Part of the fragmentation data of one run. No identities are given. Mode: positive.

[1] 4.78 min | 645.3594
{83.0848, 2}; {126.0934, 2}; {150.0910, 3}; {166.0855, 3}; {169.1029, 3}; {180.1024, 100}; {181.1060, 16}; {275.1743, 9}
{293.1824, 3}; {303.1689, 9}; {304.1798, 3}; {305.1878, 13}; {308.1168, 3}; {310.1380, 3}; {351.2285, 4}; {399.1882, 3}
{400.2275, 5}; {430.1620, 2}; {435.2139, 6}; {442.2408, 3}; {467.3028, 3}; {497.2769, 2}; {500.2154, 7}; {501.2263, 5}
{527.3251, 4}; {528.3262, 3}; {643.3182, 4}; {643.3768, 2}

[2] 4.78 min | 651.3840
{126.0900, 8}; {150.0918, 11}; {180.1045, 9}; {234.1125, 12}; {236.1285, 24}; {275.1711, 9}; {343.1625, 11}; {360.2008, 6}
{361.2133, 11}; {367.1562, 5}; {383.1960, 18}; {401.2075, 46}; {402.2072, 9}; {449.2745, 5}; {466.2722, 9}; {467.2729, 5}
{484.2792, 11}; {490.2627, 6}; {491.2815, 5}; {508.2843, 20}; {524.2742, 14}; {525.2754, 6}; {526.2932, 100}; {527.2913, 21}
{591.3535, 11}; {592.3584, 6}; {633.3596, 12}; {649.3790, 5}

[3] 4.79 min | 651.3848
{126.0909, 5}; {150.0927, 8}; {180.1024, 14}; {234.1083, 6}; {236.1311, 15}; {275.1771, 9}; {293.1896, 11}; {343.1650, 9}
{349.1398, 5}; {359.1996, 6}; {361.2097, 5}; {366.1844, 5}; {383.1972, 16}; {401.2080, 27}; {402.2112, 7}; {448.2708, 6}
{466.2705, 15}; {484.2780, 7}; {490.2786, 5}; {507.2655, 5}; {508.2794, 32}; {524.2797, 11}; {526.2892, 100}; {527.2943, 38}
{528.2955, 6}; {591.3480, 6}; {592.3734, 5}; {649.2913, 10}

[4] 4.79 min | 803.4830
{148.1127, 15}; {165.1397, 12}; {180.1016, 60}; {181.1078, 7}; {192.1019, 5}; {209.1266, 37}; {291.1710, 7}; {301.1566, 6}
{303.1700, 97}; {304.1744, 31}; {305.1852, 31}; {306.1904, 6}; {374.2089, 13}; {387.2162, 27}; {388.2246, 14}; {470.2630, 5}
{496.2034, 7}; {499.2883, 25}; {501.3157, 6}; {502.3100, 6}; {511.2902, 100}; {512.2942, 30}; {513.3068, 90}; {514.3099, 29}
{515.3096, 6}; {678.3882, 6}; {800.4233, 8}; {801.4681, 7}

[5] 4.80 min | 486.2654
{83.0871, 6}; {121.0650, 12}; {126.0926, 11}; {140.1076, 6}; {148.1130, 6}; {149.1002, 7}; {161.1338, 21}; {165.0934, 8}
{168.1018, 12}; {178.1205, 6}; {180.1035, 36}; {181.1019, 6}; {182.0824, 6}; {187.1520, 6}; {271.2062, 43}; {272.2085, 13}
{301.1604, 6}; {345.1407, 12}; {360.1682, 9}; {361.1767, 27}; {381.2776, 50}; {410.3097, 20}; {411.3002, 16}; {426.2404, 6}
{428.3143, 100}; {429.3190, 16}; {470.3268, 10}; {486.2596, 24}

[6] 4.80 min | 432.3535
{91.0547, 10}; {108.0809, 18}; {109.1019, 11}; {133.1008, 10}; {140.1067, 74}; {141.1073, 12}; {145.1035, 11}; {147.1162, 28}
{161.1331, 100}; {162.1353, 28}; {163.1357, 10}; {164.1078, 10}; {168.1036, 10}; {180.1009, 21}; {211.1452, 10}; {255.2089, 80}
{256.2151, 16}; {273.2229, 76}; {274.2255, 23}; {287.2047, 10}; {345.1801, 10}; {357.2776, 11}; {358.2862, 12}; {412.3196, 52}
{413.3233, 22}; {414.3352, 64}; {415.3418, 33}; {430.3329, 20}

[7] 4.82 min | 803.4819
{148.1124, 7}; {165.1394, 10}; {180.1025, 57}; {181.1042, 10}; {209.1275, 30}; {210.1307, 12}; {291.1707, 15}; {303.1717, 100}
{304.1731, 23}; {305.1858, 37}; {347.1583, 8}; {374.2080, 20}; {387.2161, 16}; {388.2201, 13}; {392.3170, 22}; {421.3016, 9}
{499.2914, 38}; {500.3025, 11}; {501.3091, 23}; {502.3110, 8}; {511.2943, 79}; {512.2974, 32}; {513.3040, 86}; {514.3165, 9}
{515.3146, 8}; {595.3555, 8}; {678.3793, 12}; {679.3925, 8}

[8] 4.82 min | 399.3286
{70.0661, 42}; {81.0701, 15}; {84.0822, 12}; {88.0785, 16}; {95.0840, 12}; {98.0973, 37}; {108.0787, 29}; {124.0754, 13}
{126.0900, 29}; {134.0965, 13}; {136.1143, 16}; {148.1127, 35}; {150.0889, 14}; {159.1173, 30}; {166.0862, 31}; {168.1043, 51}
{175.1234, 14}; {180.1014, 100}; {188.9189, 12}; {197.1287, 15}; {255.1290, 13}; {257.1230, 20}; {331.1369, 16}; {334.2718, 28}
{343.2081, 22}; {363.2978, 15}; {364.2939, 18}; {387.2164, 35}

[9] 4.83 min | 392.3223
{81.0705, 32}; {93.0702, 39}; {95.0859, 51}; {105.0701, 32}; {107.0859, 48}; {109.1018, 53}; {119.0859, 48}; {121.1016, 51}
{133.1017, 54}; {135.1168, 50}; {145.1017, 19}; {147.1170, 70}; {149.1332, 36}; {159.1170, 21}; {161.1331, 46}; {163.1486, 23}
{175.1487, 23}; {187.1487, 20}; {201.1647, 35}; {211.1489, 18}; {215.1795, 36}; {221.1538, 21}; {247.1694, 33}; {261.1854, 23}
{275.2009, 16}; {357.2794, 100}; {358.2816, 22}; {374.3049, 34}

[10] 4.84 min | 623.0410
{180.1034, 13}; {351.9621, 7}; {353.9547, 5}; {393.9714, 11}; {413.9745, 6}; {415.9704, 14}; {455.9877, 16}; {457.9775, 7}
{475.9934, 15}; {477.9887, 32}; {540.0049, 100}; {541.0106, 13}; {558.0158, 30}

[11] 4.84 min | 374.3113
{79.0543, 4}; {81.0704, 8}; {83.0864, 5}; {93.0700, 6}; {95.0849, 4}; {105.0701, 6}; {108.0800, 7}; {109.1008, 6}
{120.0825, 4}; {121.0985, 15}; {123.0807, 4}; {126.0917, 13}; {134.0985, 19}; {138.0930, 7}; {145.1058, 5}; {149.0921, 5}
{149.1346, 6}; {150.0890, 4}; {150.1350, 4}; {162.0924, 5}; {163.1498, 4}; {168.1032, 18}; {180.1017, 100}; {181.1051, 14}
{215.1777, 5}; {275.1993, 5}; {310.2745, 6}; {357.2786, 6}

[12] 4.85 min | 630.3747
{83.0849, 4}; {126.0905, 5}; {128.0187, 4}; {130.0649, 10}; {148.0771, 4}; {148.1135, 18}; {154.0921, 6}; {168.1016, 6}
{180.1020, 100}; {181.1034, 9}; {192.1030, 6}; {202.0820, 10}; {209.1272, 8}; {279.1634, 4}; {297.1602, 6}; {305.1865, 20}
{315.1686, 19}; {326.1721, 5}; {327.1306, 26}; {329.1467, 8}; {331.1647, 6}; {338.1825, 25}; {339.1889, 6}; {362.1761, 4}
{367.1573, 5}; {374.3085, 5}; {402.2944, 6}; {441.2911, 4}

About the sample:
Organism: Homo sapiens
Acquired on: maXis
Preparation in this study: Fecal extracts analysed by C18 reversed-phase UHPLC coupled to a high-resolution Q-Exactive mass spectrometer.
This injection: clinical group: Crohn's disease; material: feces
Title: IBD Severity Part 2 Human Samples
Repository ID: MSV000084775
